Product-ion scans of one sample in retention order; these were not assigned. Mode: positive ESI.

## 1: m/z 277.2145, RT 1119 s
big peaks (over 20%): m/z 149.0230, 121.0288
mid-size peaks (5 to 20%): m/z 261.0832, 233.8966, 233.1494, 219.1580, 192.9238, 185.1299, 175.1501, 168.0366, 164.9307, 158.0823, 153.9412, 150.0261, 149.1161, 147.1130, 135.9740, 135.9554, 130.9997, 119.0844, 114.9772, 107.0922

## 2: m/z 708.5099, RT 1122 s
big peaks (over 20%): m/z 664.4558, 663.4509, 608.3989, 607.3888, 552.3315, 551.3288, 496.2682, 495.2636, 439.2027
mid-size peaks (5 to 20%): m/z 708.5052, 706.5308, 665.4467, 610.4287, 609.3913, 553.3374, 497.2720, 440.2141, 301.1404, 248.2132, 247.2133, 148.9780
small peaks (up to 5%): m/z 438.7728

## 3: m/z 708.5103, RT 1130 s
big peaks (over 20%): m/z 664.4568, 663.4528, 608.3935, 607.3904, 552.3302, 551.3265, 496.2685, 495.2638, 439.2036
mid-size peaks (5 to 20%): m/z 665.4545, 609.3958, 553.3315, 440.2042
small peaks (up to 5%): m/z 666.4654, 663.3712, 607.4954, 571.3912, 551.4295, 498.2678, 497.2639, 383.1386, 357.2384

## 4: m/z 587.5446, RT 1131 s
big peaks (over 20%): m/z 587.5486, 585.5209
mid-size peaks (5 to 20%): m/z 584.2969, 543.3325, 541.3537, 511.3802, 454.3337, 422.3151, 383.1147, 327.2386, 317.0035, 282.2790, 239.2024, 226.9463, 226.8325, 186.1090, 185.1233, 183.0789, 177.1116, 168.1721, 139.1179, 111.1131

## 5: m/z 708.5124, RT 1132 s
big peaks (over 20%): m/z 664.4572, 663.4543, 608.3975, 607.3925, 552.3331, 551.3296, 496.2716, 495.2665
mid-size peaks (5 to 20%): m/z 665.4605, 609.3962, 497.2744, 439.2040, 383.1382
small peaks (up to 5%): m/z 708.5139, 666.4582, 664.5475, 553.3367, 498.2635, 440.2056, 384.1517, 363.1732, 255.2299

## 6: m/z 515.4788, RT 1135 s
big peaks (over 20%): m/z 515.4800
mid-size peaks (5 to 20%): m/z 513.4702, 513.3953, 472.3702, 467.4433, 455.4322, 386.7342, 385.3594, 372.1642, 327.1455, 270.2439, 242.8472, 237.0738, 208.0857, 184.8904, 179.1174, 175.0345, 172.0977, 164.0018, 154.8691, 137.0811, 123.9989

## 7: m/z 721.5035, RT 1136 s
big peaks (over 20%): m/z 685.4358
mid-size peaks (5 to 20%): m/z 685.5057, 664.4373, 663.4551, 633.6445, 607.3866, 596.4297, 551.4553, 551.3226, 495.2658, 489.3589, 461.0191, 453.2205, 450.1830, 440.2103, 359.2140, 254.1011, 184.9828, 184.8895, 172.0926, 164.1062, 139.1134

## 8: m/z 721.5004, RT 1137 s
big peaks (over 20%): m/z 685.4307
mid-size peaks (5 to 20%): m/z 719.5524, 686.4474, 663.4502, 659.5810, 607.3864, 595.5345, 567.4333, 552.3179, 551.3221, 496.2711, 495.2680, 452.2865, 386.1739, 370.3167, 308.2967, 293.1106, 283.2627, 252.8694, 206.1595, 170.9776, 99.0823

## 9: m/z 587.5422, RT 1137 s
big peaks (over 20%): m/z 587.5445
mid-size peaks (5 to 20%): m/z 585.5884, 585.5251, 542.5016, 541.4871, 515.4368, 514.1740, 436.3542, 432.7285, 353.2062, 310.9795, 262.9050, 260.8527, 252.8777, 226.9516, 172.0918, 164.9189, 158.9620, 149.0928, 148.9836, 119.0832, 109.0626

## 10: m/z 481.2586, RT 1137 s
big peaks (over 20%): m/z 481.2594
mid-size peaks (5 to 20%): m/z 465.2480, 464.4423, 425.2807, 379.2095, 352.9560, 343.2239, 313.1461, 284.1180, 259.0164, 248.0750, 241.0251, 201.0062, 190.0175, 186.1085, 184.8841, 172.1004, 165.0925, 165.0568, 129.0717, 125.0943, 116.9734

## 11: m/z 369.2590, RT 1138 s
big peaks (over 20%): m/z 369.2581
mid-size peaks (5 to 20%): m/z 303.1181, 254.1004, 241.1454, 224.9198, 216.9164, 215.1400, 205.0109, 204.0102, 203.1962, 203.0602, 185.8807, 184.8863, 172.1126, 167.0367, 162.9946, 158.0735, 157.0355, 155.0876, 148.9787, 128.9610, 123.1168

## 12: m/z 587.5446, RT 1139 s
big peaks (over 20%): m/z 587.5451
mid-size peaks (5 to 20%): m/z 585.5280, 585.2996, 543.4672, 541.4919, 529.5673, 521.2338, 503.4844, 482.7875, 476.1064, 458.4726, 443.3075, 385.2953, 345.2494, 345.0241, 303.2219, 279.0047, 245.1168, 233.2260, 189.9681, 132.0813, 114.0932

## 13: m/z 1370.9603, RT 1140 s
big peaks (over 20%): m/z 709.5150, 708.5101, 664.4544, 663.4539, 608.3937, 607.3909
mid-size peaks (5 to 20%): m/z 710.5090, 665.4540, 641.7821, 609.4277, 609.3981, 552.3264, 551.3300, 226.9456
small peaks (up to 5%): m/z 663.3816, 495.3269, 406.3065, 397.1907, 293.8885, 287.1867, 216.9272, 172.0938

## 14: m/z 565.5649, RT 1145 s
big peaks (over 20%): m/z 327.3345, 311.3142, 310.3110, 309.3239, 300.3040, 299.3077, 283.2819, 282.2788, 184.8839, 172.0967
mid-size peaks (5 to 20%): m/z 565.5704, 533.6024, 393.0612, 324.8931, 301.1499, 281.2924, 235.2104, 226.9518, 186.1138, 177.1171, 158.9651, 137.1286

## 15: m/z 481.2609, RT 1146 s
big peaks (over 20%): m/z 481.2602
mid-size peaks (5 to 20%): m/z 387.3286, 371.0797, 343.2298, 316.8375, 280.9017, 268.0947, 252.9588, 226.9495, 224.0779, 220.0612, 219.0980, 217.0783, 201.8195, 184.0270, 182.9984, 182.9742, 182.9016, 173.0744, 172.0978, 149.1298, 119.0859

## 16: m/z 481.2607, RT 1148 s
big peaks (over 20%): m/z 481.2617
mid-size peaks (5 to 20%): m/z 479.5236, 479.2794, 436.2313, 382.8310, 343.2592, 343.1892, 310.8720, 277.1165, 213.1193, 201.0464, 192.1863, 179.1440, 172.0923, 170.9912, 161.1328, 158.0766, 152.9431, 148.9830, 145.0220, 133.0935, 95.0892

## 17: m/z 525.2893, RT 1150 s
big peaks (over 20%): m/z 525.2871, 184.8896
mid-size peaks (5 to 20%): m/z 507.4682, 483.4009, 477.8490, 477.3365, 469.2067, 399.2899, 347.2628, 323.1487, 301.2084, 287.9379, 252.9239, 252.8772, 249.0505, 239.2393, 232.1292, 175.0937, 161.0394, 123.0797, 111.1153, 95.0872

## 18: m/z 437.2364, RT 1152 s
big peaks (over 20%): m/z 437.2339, 331.1775, 189.0068, 173.0123, 158.9940
mid-size peaks (5 to 20%): m/z 349.1953, 297.1238, 283.3354, 272.7952, 213.0466, 211.0715, 199.0263, 187.0203, 185.0073, 184.8885, 174.9888, 172.0949, 170.9918, 167.0381, 165.1620, 160.9869, 95.0853

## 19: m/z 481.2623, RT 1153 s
big peaks (over 20%): m/z 481.2594
mid-size peaks (5 to 20%): m/z 479.2671, 466.4169, 443.3849, 441.8878, 415.3836, 379.1453, 279.2285, 273.1108, 255.0213, 254.1028, 238.1831, 218.9333, 203.1431, 189.0195, 185.1208, 183.1813, 173.0091, 172.0967, 133.1028, 129.0610, 123.1195

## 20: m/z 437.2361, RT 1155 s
big peaks (over 20%): m/z 437.2346
mid-size peaks (5 to 20%): m/z 370.2008, 348.3021, 346.9346, 305.1275, 294.9226, 292.8371, 276.7900, 275.8087, 271.2456, 221.1868, 203.8840, 195.0747, 192.0023, 185.0970, 184.8910, 162.9781, 162.0101, 161.0123, 156.9794, 133.9277, 73.9470

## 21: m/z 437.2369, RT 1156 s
big peaks (over 20%): m/z 437.2364
mid-size peaks (5 to 20%): m/z 393.2917, 373.7975, 363.7014, 337.7844, 331.1747, 315.3122, 312.8287, 261.8994, 236.8392, 212.0953, 189.0060, 184.8899, 184.0521, 174.9895, 162.0584, 160.9973, 157.0120, 149.9862, 141.1258, 133.9815, 118.9628

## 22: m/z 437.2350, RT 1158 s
big peaks (over 20%): m/z 437.2366
mid-size peaks (5 to 20%): m/z 371.1765, 369.0999, 350.8342, 338.9868, 318.9932, 315.1775, 311.0657, 307.2212, 301.2129, 248.9447, 245.1113, 240.0309, 213.1141, 184.8847, 184.0599, 179.0381, 170.9995, 166.9890, 145.1230, 145.0536, 125.0018

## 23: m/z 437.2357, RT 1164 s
big peaks (over 20%): m/z 437.2346
mid-size peaks (5 to 20%): m/z 435.2359, 345.1256, 337.8124, 332.8402, 331.1741, 314.1721, 311.9001, 294.8058, 280.0830, 265.1317, 245.0829, 209.0562, 186.8831, 185.0073, 184.8864, 164.1497, 158.0131, 141.9554, 140.9577, 133.0249, 118.9819

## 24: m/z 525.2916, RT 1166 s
big peaks (over 20%): m/z 525.2899
mid-size peaks (5 to 20%): m/z 523.2897, 485.4290, 412.8531, 409.0290, 391.1933, 381.3252, 370.7445, 341.1097, 315.8136, 274.1542, 260.8452, 246.9263, 242.8297, 238.9178, 205.1778, 190.8941, 184.9728, 172.9366, 169.0532, 162.0761, 160.8712

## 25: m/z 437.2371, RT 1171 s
big peaks (over 20%): m/z 437.2365
mid-size peaks (5 to 20%): m/z 435.2632, 435.2134, 401.0210, 373.1912, 335.0942, 317.2961, 255.8806, 238.0741, 237.0371, 217.0358, 198.9985, 184.8900, 183.0641, 181.0632, 172.9944, 168.1216, 158.8233, 142.0841, 126.9880, 116.9724, 97.1106

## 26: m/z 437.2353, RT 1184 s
big peaks (over 20%): m/z 437.2337
mid-size peaks (5 to 20%): m/z 389.3148, 385.7891, 376.1633, 370.9422, 349.8574, 317.9462, 313.8479, 306.9045, 292.8534, 280.7953, 276.8257, 252.9591, 252.0431, 227.0695, 222.9650, 217.1283, 212.0993, 172.0952, 168.0693, 143.8802, 142.9993

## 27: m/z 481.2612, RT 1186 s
big peaks (over 20%): m/z 481.2586
mid-size peaks (5 to 20%): m/z 437.8769, 422.8794, 414.9744, 406.8672, 400.3738, 383.0216, 375.9664, 374.9803, 373.8111, 372.3176, 357.4153, 314.8662, 288.9171, 277.8781, 252.1438, 219.8754, 214.9187, 197.9469, 172.0967, 154.0020, 104.0282

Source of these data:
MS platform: maXis
Sample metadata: run type: blank
Data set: Cave Bacteria Metabolic Profiling
Repository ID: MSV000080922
